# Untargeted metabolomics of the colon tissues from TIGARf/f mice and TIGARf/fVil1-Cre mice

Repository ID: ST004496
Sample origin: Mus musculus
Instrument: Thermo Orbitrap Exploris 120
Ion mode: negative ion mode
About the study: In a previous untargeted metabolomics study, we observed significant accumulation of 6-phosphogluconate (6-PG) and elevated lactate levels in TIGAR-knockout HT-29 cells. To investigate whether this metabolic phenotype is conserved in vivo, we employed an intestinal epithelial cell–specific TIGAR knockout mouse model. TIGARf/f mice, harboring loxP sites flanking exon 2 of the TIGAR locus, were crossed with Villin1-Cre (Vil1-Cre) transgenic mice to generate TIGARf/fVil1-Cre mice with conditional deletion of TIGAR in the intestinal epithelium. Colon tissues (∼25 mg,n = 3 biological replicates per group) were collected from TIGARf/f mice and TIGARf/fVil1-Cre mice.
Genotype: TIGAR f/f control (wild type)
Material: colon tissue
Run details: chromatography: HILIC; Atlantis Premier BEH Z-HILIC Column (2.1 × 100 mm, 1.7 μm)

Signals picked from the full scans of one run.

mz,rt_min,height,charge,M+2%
278.013,5.42,7.5e5,1,-
146.966,5.42,1.1e6,-,-
124.007,5.42,7.4e5,-,-
74.025,5.42,6.6e5,-,-
144.067,5.42,5.2e5,-,-
566.158,5.42,4.5e5,1,7
253.050,5.43,3.9e5,1,-
334.126,5.44,3.6e6,1,2
239.034,5.44,7.9e5,1,6
316.115,5.44,5.0e5,1,-
323.146,5.44,3.8e5,1,-
105.019,5.44,3.7e5,-,-
304.115,5.44,5.9e5,1,-
182.043,5.45,5.0e5,1,-
128.035,5.45,3.2e6,1,1
170.046,5.45,2.3e6,1,1
144.067,5.45,9.1e5,1,-
273.034,5.45,4.0e5,1,-
425.568,5.45,3.4e5,2,-
114.020,5.46,3.3e6,-,-
156.030,5.46,1.4e6,-,-
201.026,5.46,1.3e6,1,16
146.966,5.46,8.6e5,-,-
102.056,5.46,6.4e5,1,-
71.014,5.46,4.1e5,-,-
678.821,5.46,3.8e5,-,-
351.119,5.46,4.8e5,-,-
117.019,5.46,1.9e6,-,-
170.046,5.46,1.4e6,1,-
179.056,5.46,8.5e5,-,-
74.025,5.46,6.7e5,-,-
142.051,5.46,5.7e5,-,-
89.024,5.47,2.5e6,-,-
115.004,5.47,2.1e6,-,-
182.043,5.47,8.8e5,-,-
259.018,5.48,9.6e5,1,-
112.040,5.48,7.7e5,1,-
99.009,5.48,7.3e5,-,-
116.072,5.48,3.9e5,-,-
78.959,5.48,1.2e6,-,-
371.070,5.48,7.8e5,1,-
71.014,5.48,7.5e5,-,-
156.030,5.49,3.3e6,1,2
141.017,5.49,1.8e6,-,-
168.989,5.49,1.1e6,-,-
78.959,5.49,3.4e6,-,-
273.966,5.49,7.8e5,-,-
337.078,5.49,6.1e5,1,-
191.020,5.50,3.5e6,-,-
89.024,5.50,2.6e6,-,-
112.052,5.50,1.5e6,-,-
272.089,5.50,9.2e5,1,-
96.970,5.50,8.2e5,-,-
365.001,5.50,7.5e5,-,-
134.047,5.50,5.5e5,-,-
111.009,5.50,2.5e6,-,-
112.052,5.50,1.5e6,-,-
554.114,5.50,1.1e6,1,-
200.056,5.50,7.1e5,-,-
105.019,5.50,5.2e5,-,-
87.009,5.51,6.9e5,-,-
240.018,5.51,6.2e5,-,-
363.033,5.51,5.1e5,-,-
713.049,5.51,4.1e5,1,-
288.018,5.51,3.5e5,-,-
271.931,5.51,8.5e5,1,-
152.996,5.51,3.5e5,-,-
258.038,5.52,2.0e6,-,-
196.895,5.52,1.8e6,-,-
101.024,5.52,1.5e6,-,-
252.018,5.52,1.4e6,-,-
366.965,5.52,9.6e5,-,-
105.019,5.52,9.5e5,-,-
250.973,5.52,8.5e5,-,-
541.035,5.52,7.9e5,1,-
800.070,5.52,4.4e5,1,-
268.937,5.52,4.4e5,-,-
178.884,5.52,4.0e5,-,-
408.046,5.52,1.6e6,-,-
390.036,5.52,1.4e6,1,58
147.030,5.52,1.2e6,1,-
298.024,5.52,6.3e5,1,-
401.025,5.52,6.0e5,-,-
216.945,5.52,4.0e5,-,-
304.115,5.52,3.9e5,-,-
695.087,5.53,3.0e6,1,5
211.001,5.53,8.2e5,-,-
348.036,5.53,8.0e5,-,-
364.950,5.53,5.9e5,-,-
384.995,5.53,3.7e5,-,-
229.012,5.54,2.1e6,-,-
494.047,5.54,7.1e5,-,-
717.069,5.54,6.0e5,-,-
373.022,5.54,4.4e5,-,-
517.038,5.54,3.3e6,1,4
369.021,5.54,1.7e6,1,-
203.087,5.54,1.3e6,-,-
217.016,5.54,8.2e5,1,-
201.071,5.54,7.9e5,1,18
225.007,5.54,5.6e5,-,-
